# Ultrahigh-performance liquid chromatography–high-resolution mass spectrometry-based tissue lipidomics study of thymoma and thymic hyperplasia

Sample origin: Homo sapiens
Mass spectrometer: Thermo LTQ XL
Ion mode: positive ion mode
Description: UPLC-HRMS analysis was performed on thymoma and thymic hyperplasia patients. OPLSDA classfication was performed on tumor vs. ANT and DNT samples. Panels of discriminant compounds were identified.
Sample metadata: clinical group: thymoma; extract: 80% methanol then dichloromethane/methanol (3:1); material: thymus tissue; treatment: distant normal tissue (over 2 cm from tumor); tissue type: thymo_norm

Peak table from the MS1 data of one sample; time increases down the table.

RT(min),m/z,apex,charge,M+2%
1.62,612.502,4.1e4,1,-
1.62,384.934,5.1e3,-,-
1.64,145.169,6.4e4,-,-
1.64,143.154,1.3e4,-,-
1.64,231.971,4.9e3,-,-
1.64,726.569,3.4e3,-,-
1.66,324.216,2.1e4,1,-
1.66,172.133,8.0e3,-,-
1.66,544.455,4.9e3,1,-
1.66,495.374,3.4e3,-,-
1.68,568.476,2.8e4,1,7
1.68,459.414,2.5e4,1,-
1.68,103.130,1.5e4,-,-
1.68,256.227,5.6e3,-,-
1.68,102.129,3.6e3,-,-
1.70,486.392,5.9e4,1,-
1.70,478.408,3.2e3,-,-
1.72,113.107,7.5e4,-,-
1.72,441.334,1.3e4,1,11
1.72,540.424,1.2e4,1,-
1.72,470.361,8.5e3,1,-
1.72,423.324,8.3e3,-,-
1.72,450.376,5.5e3,-,-
1.72,425.303,4.8e3,-,-
1.72,788.540,4.0e3,1,-
1.72,458.361,3.5e3,-,-
1.74,125.986,3.0e4,-,-
1.74,387.267,5.9e3,-,-
1.74,512.392,5.4e3,1,-
1.74,355.331,3.3e3,-,-
1.74,508.434,3.0e3,-,-
1.76,567.581,6.6e4,1,-
1.76,447.324,1.7e4,1,-
1.76,524.450,1.4e4,1,-
1.76,790.556,8.3e3,-,-
1.76,122.096,6.9e3,-,-
1.76,461.188,4.9e3,-,-
1.76,401.340,4.4e3,-,-
1.76,565.564,3.4e3,-,-
1.78,1168.847,1.8e4,1,21
1.78,301.321,1.3e4,1,-
1.78,591.580,4.3e3,-,-
1.78,368.246,3.2e3,-,-
1.79,327.336,7.0e4,1,-
1.79,355.367,2.3e4,1,-
1.79,332.292,9.9e3,-,-
1.79,276.268,4.0e3,-,-
1.79,816.572,3.1e3,1,-
1.81,121.122,5.3e4,-,-
1.81,1124.820,2.1e4,1,23
1.81,394.261,8.3e3,-,-
1.81,413.283,4.6e3,-,-
1.81,560.257,3.0e3,-,-
1.83,111.091,5.3e4,-,-
1.83,392.286,1.3e4,1,-
1.83,473.340,1.2e4,1,-
1.83,486.334,6.1e3,-,-
1.83,556.169,4.1e3,1,-
1.83,738.599,3.7e3,-,-
1.85,480.424,1.2e4,1,-
1.85,522.202,8.8e3,1,-
1.85,487.204,4.0e3,-,-
1.85,273.493,4.0e3,-,-
1.87,436.341,6.2e4,1,2
1.87,115.122,5.4e4,-,-
1.87,425.372,4.2e3,-,-
1.87,457.426,3.1e3,-,-
1.89,113.107,7.1e4,1,-
1.89,1080.795,2.8e4,1,19
1.89,459.413,1.3e4,1,-
1.89,272.221,6.7e3,-,-
1.89,465.403,6.4e3,1,-
1.89,590.511,3.4e3,1,-
1.90,484.397,5.6e3,-,-
1.90,456.472,4.5e3,-,-
1.92,456.369,3.3e3,-,-
1.92,420.277,3.0e3,-,-
1.94,1036.769,5.6e4,1,14
1.94,436.398,7.7e3,-,-
1.94,198.729,4.4e3,-,-
1.94,479.382,3.4e3,-,-
1.94,482.454,3.2e3,-,-
1.94,512.349,3.0e3,-,-
1.96,764.593,4.4e3,1,-
1.98,358.307,1.7e4,1,-
1.98,857.547,7.0e3,1,22
1.98,196.838,6.1e3,-,-
1.98,128.070,3.8e3,-,-
1.98,1076.898,3.7e3,1,-
1.98,511.253,3.2e3,-,-
2.00,118.086,6.3e4,-,-
2.00,747.589,4.6e4,1,-
2.00,443.266,3.3e4,1,-
2.00,381.296,2.8e4,1,-
2.00,763.561,1.5e4,1,-
2.00,801.573,1.5e4,1,14
2.00,746.592,7.9e3,-,-
2.00,739.603,7.6e3,-,-
2.00,341.304,5.6e3,-,-
2.00,488.392,4.6e3,-,-
2.00,1099.887,4.3e3,1,-
2.00,1009.536,3.7e3,-,-
2.00,236.167,3.4e3,-,-
2.00,1170.850,3.0e3,-,-
2.01,742.635,6.1e4,1,8
2.01,489.335,5.1e4,1,-
2.01,376.341,4.6e4,1,-
2.01,825.529,7.2e3,1,-
2.01,632.452,6.0e3,1,22
2.01,809.567,5.4e3,1,-
2.01,151.061,4.4e3,-,-
2.01,446.304,3.3e3,-,-
2.01,903.553,3.2e3,1,-
2.01,871.537,3.0e3,1,-
2.03,475.282,9.4e3,1,-
2.03,196.834,6.2e3,-,-
2.03,605.303,4.4e3,1,-
2.05,368.424,7.1e4,1,1
2.05,174.160,6.0e4,-,-
2.05,769.668,2.0e4,-,-
2.05,563.256,1.4e4,-,-
2.05,479.371,4.6e3,-,-
2.05,404.372,4.0e3,-,-
2.05,198.734,3.1e3,-,-
2.07,504.404,5.1e3,1,-
2.07,359.314,5.0e3,-,-
2.07,497.264,5.0e3,-,-
2.07,788.677,4.6e3,1,-
2.07,392.372,4.1e3,-,-
2.07,105.415,3.7e3,-,-
2.07,430.368,3.1e3,-,-
2.07,478.386,3.0e3,-,-
2.09,118.086,6.9e4,-,-
2.11,111.091,6.0e4,-,-
2.11,506.418,3.0e3,-,-
2.13,436.341,4.1e4,-,-
2.13,171.149,4.0e4,-,-
2.13,461.361,2.5e4,2,-
2.13,130.086,1.5e4,-,-
2.13,125.070,6.0e3,-,-
2.13,524.428,5.1e3,-,-
2.15,115.122,6.9e4,-,-
2.15,141.138,1.2e4,-,-
2.15,100.523,7.7e3,-,-
2.15,478.175,3.5e3,-,-
2.16,111.091,6.3e4,-,-
2.16,130.158,2.4e4,-,-
2.20,116.143,3.0e4,-,-
2.20,100.111,2.2e4,-,-
2.20,104.070,2.2e4,-,-
2.22,117.138,3.4e4,-,-
2.24,231.970,4.1e3,-,-
2.24,191.085,3.0e3,-,-
2.26,538.142,4.4e3,-,-
2.26,112.094,3.8e3,-,-
2.28,132.101,6.9e4,-,-
2.28,121.122,4.5e4,-,-
2.28,123.055,3.6e4,-,-
2.28,528.496,1.0e4,-,-
2.28,491.454,5.2e3,1,-
2.28,596.569,4.3e3,1,-
2.28,290.283,4.0e3,-,-
2.28,324.325,3.1e3,-,-
2.28,431.177,3.1e3,-,-
2.30,114.091,1.2e4,-,-
2.30,470.454,4.9e3,1,-
2.34,134.986,9.0e3,-,-
2.34,504.357,6.9e3,1,-
2.36,115.122,7.2e4,-,-
2.36,111.091,6.1e4,-,-
2.36,632.392,9.7e3,1,-
2.36,534.368,7.7e3,1,-
2.36,196.154,5.5e3,-,-
2.36,634.537,4.1e3,-,-
2.38,324.216,2.6e4,-,-
2.38,660.423,1.6e4,1,-
2.38,141.113,1.3e4,-,-
2.38,131.117,4.2e3,-,-
2.38,702.210,3.7e3,1,58
2.40,184.169,1.1e4,-,-
2.40,159.149,5.3e3,-,-
2.42,223.148,7.0e3,-,-
2.42,194.117,4.9e3,-,-
2.44,157.133,1.1e4,-,-
2.44,240.180,6.6e3,-,-
2.44,221.060,6.2e3,-,-
2.46,156.149,5.5e3,-,-
2.46,259.965,4.3e3,-,-
2.46,662.583,3.3e3,1,-
2.50,182.165,7.7e3,-,-
2.50,113.070,5.0e3,-,-
2.52,184.180,1.7e4,-,-
2.52,384.934,1.0e4,-,-
2.52,410.372,9.9e3,1,-
2.54,115.122,7.1e4,-,-
2.54,139.122,2.8e4,-,-
2.54,116.106,1.9e4,-,-
2.54,530.345,1.5e4,-,-
2.54,455.430,9.9e3,1,-
2.54,151.096,7.1e3,-,-
2.54,185.164,6.4e3,-,-
2.54,294.981,5.3e3,-,-
2.54,325.219,3.1e3,-,-
2.56,250.956,6.2e4,-,-
2.56,150.112,6.4e3,-,-
2.56,544.454,5.1e3,-,-
2.56,139.049,4.4e3,-,-
2.56,144.138,4.0e3,-,-
2.60,103.122,9.7e3,-,-
2.60,420.358,7.8e3,1,-
2.60,668.564,3.6e3,-,-
2.62,144.101,9.6e3,-,-
2.62,126.054,7.8e3,-,-
2.62,132.137,3.6e3,-,-
2.64,171.149,3.9e4,-,-
2.64,168.123,1.0e4,-,-
2.64,356.939,4.3e3,-,-
2.66,307.054,3.0e3,-,-
2.67,429.404,3.4e4,1,-
2.67,265.007,1.2e4,-,-
2.67,445.365,7.9e3,-,-
2.67,114.110,4.4e3,-,-
2.69,132.101,6.8e4,-,-
2.69,125.107,2.6e4,-,-
2.69,143.154,1.6e4,-,-
2.69,240.268,1.5e4,1,-
2.69,241.252,7.2e3,-,-
2.69,283.299,5.5e3,1,-
2.69,167.154,4.2e3,-,-
2.69,378.999,4.1e3,-,-
2.69,684.200,3.0e3,-,-
2.71,174.160,7.2e4,1,-
2.71,267.982,1.7e4,-,-
2.71,195.122,1.6e4,-,-
2.71,790.556,1.4e4,1,-
2.71,110.059,1.4e4,-,-
2.71,516.423,8.4e3,1,-
2.71,184.073,3.5e3,-,-
2.71,205.085,3.4e3,-,-
2.73,121.122,4.5e4,-,-
2.73,479.491,5.2e3,1,-
2.73,144.981,4.2e3,-,-
2.73,834.582,3.5e3,1,-
2.75,111.091,6.7e4,-,-
2.75,139.122,2.8e4,1,-
2.75,774.561,1.2e4,1,14
2.77,145.169,6.1e4,-,-
2.77,256.175,4.9e3,-,-
2.79,596.508,6.9e4,1,3
2.79,772.545,6.8e3,-,-
2.87,675.831,5.6e3,1,-
2.87,794.914,4.7e3,-,-
2.88,196.841,1.5e4,-,-
2.88,675.591,1.3e4,1,-
2.88,675.535,7.1e3,3,-
2.88,675.522,7.0e3,3,-
2.88,675.506,6.4e3,-,-
2.88,338.392,4.8e3,-,-
2.88,446.374,4.5e3,-,-
2.88,338.396,4.3e3,-,-
2.88,338.288,4.0e3,-,-
2.88,529.422,3.5e3,-,-
2.88,339.324,3.4e3,-,-
2.88,488.392,3.3e3,-,-
2.88,677.361,3.3e3,-,-
2.90,675.728,2.5e4,1,-
2.90,675.619,2.5e4,1,-
2.90,338.320,1.5e4,1,-
2.90,675.773,1.2e4,1,-
2.90,675.571,1.0e4,1,-
2.90,679.685,9.8e3,-,-
2.90,675.560,8.8e3,-,-
2.90,675.787,8.7e3,1,-
2.90,338.375,8.0e3,-,-
2.90,1096.958,7.5e3,1,-
2.90,338.368,7.5e3,-,-
2.90,338.312,7.1e3,-,-
2.90,675.796,6.7e3,1,-
2.90,675.513,5.8e3,3,-
2.90,1163.884,5.5e3,1,-
2.90,338.380,5.3e3,-,-
2.90,624.538,5.0e3,-,-
2.90,338.384,4.2e3,-,-
2.90,1135.892,3.7e3,1,-
2.90,502.314,3.6e3,-,-
2.90,764.312,3.4e3,-,-
2.92,1029.907,5.6e4,1,21
2.92,763.646,3.2e4,1,15
2.92,105.042,2.3e4,-,-
2.92,676.630,1.3e4,-,-
2.92,376.296,1.3e4,1,-
2.92,676.740,1.2e4,-,-
2.92,422.292,1.1e4,1,-
2.92,805.693,1.1e4,1,-
2.92,678.698,9.1e3,-,-
2.92,819.745,7.8e3,1,-
2.92,198.725,6.0e3,-,-
2.92,829.785,4.9e3,2,-
2.92,965.725,4.3e3,-,-
2.92,675.938,4.3e3,2,-
2.92,675.929,3.8e3,-,-
2.92,169.046,3.5e3,-,-
2.92,111.055,3.3e3,-,-
2.92,670.605,3.2e3,-,-
2.92,1031.607,3.0e3,-,-
2.93,791.642,3.5e4,1,12
2.93,649.659,3.4e4,1,12
2.93,552.481,2.8e4,1,-
2.93,925.620,2.4e4,1,-
2.93,897.626,2.1e4,1,-
2.93,494.301,1.5e4,-,-
2.93,1034.988,1.3e4,1,-
2.93,273.493,1.1e4,-,-
2.93,759.625,1.1e4,1,-
2.93,1031.977,8.4e3,2,-
2.93,198.730,8.2e3,-,-
2.93,794.900,7.2e3,-,-
2.93,1086.928,6.9e3,1,56
2.93,429.212,6.8e3,-,-
2.93,676.599,6.2e3,-,-
2.93,198.722,5.1e3,-,-
2.93,816.571,5.1e3,-,-
2.93,773.547,4.8e3,-,-
2.93,1001.912,4.6e3,1,-
2.93,241.433,4.1e3,-,-
2.93,676.789,4.0e3,-,-
2.93,196.922,4.0e3,-,-
2.93,458.376,3.9e3,-,-
2.93,315.341,3.9e3,-,-
2.93,1196.962,3.9e3,1,-
2.93,1041.591,3.9e3,-,-
2.93,893.605,3.8e3,-,-
2.93,556.271,3.6e3,-,-
2.93,528.276,3.5e3,-,-
2.93,865.609,3.4e3,-,-
2.93,744.247,3.4e3,-,-
2.93,819.589,3.3e3,-,-
2.93,713.631,3.2e3,-,-
2.93,283.282,3.2e3,-,-
2.93,1111.660,3.0e3,-,-
2.95,168.921,1.5e4,-,-
2.95,500.423,1.4e4,1,-
2.95,283.741,1.3e4,-,-
2.95,528.418,1.1e4,-,-
2.95,508.352,8.8e3,1,-
2.95,198.727,8.5e3,-,-
2.95,169.171,7.8e3,-,-
2.95,312.325,7.3e3,-,-
2.95,454.308,6.1e3,-,-
2.95,303.297,5.2e3,-,-
2.95,717.641,4.5e3,-,-
2.95,116.030,3.8e3,-,-
2.95,303.291,3.5e3,-,-
2.95,675.333,3.4e3,-,-
2.95,1059.601,3.3e3,-,-
2.95,116.081,3.3e3,-,-
2.95,699.625,3.2e3,-,-
2.95,196.762,3.2e3,-,-
2.96,338.333,5.7e4,1,-
2.96,484.458,1.4e4,-,-
2.96,466.306,9.6e3,1,-
2.96,675.766,8.8e3,-,-
2.96,675.540,7.6e3,-,-
2.96,355.375,7.3e3,-,-
2.96,675.553,6.9e3,1,-
2.96,675.499,5.9e3,3,-
2.96,676.812,5.2e3,-,-
2.96,798.561,5.1e3,-,-
2.96,675.440,4.6e3,3,-
2.96,965.711,4.3e3,-,-
2.96,236.167,3.4e3,-,-
2.96,879.614,3.0e3,-,-
2.98,675.742,1.6e4,-,-
2.98,338.364,1.0e4,-,-
2.98,610.269,8.2e3,-,-
2.98,522.296,5.6e3,-,-
2.98,560.292,5.3e3,-,-
2.98,198.733,5.0e3,-,-
2.98,495.305,3.8e3,-,-
2.98,487.480,3.4e3,-,-
2.99,121.122,6.0e4,-,-
2.99,794.910,4.8e3,-,-
2.99,427.355,4.2e3,-,-
2.99,675.409,3.6e3,-,-
2.99,654.331,3.1e3,-,-
3.01,338.334,2.8e4,1,-
3.01,588.288,1.5e4,1,-
3.01,486.371,4.2e3,-,-
3.01,694.271,3.2e3,-,-
3.03,514.366,3.6e4,1,-
3.03,656.275,3.4e3,-,-
3.06,510.485,4.5e3,1,-
3.08,508.455,2.2e4,1,-
3.08,774.561,9.8e3,-,-
3.08,484.503,4.0e3,-,-
3.10,228.149,3.9e3,-,-
3.12,132.101,6.7e4,-,-
3.14,196.835,5.3e3,-,-
3.15,145.169,5.5e4,-,-
3.15,186.043,2.6e4,1,-
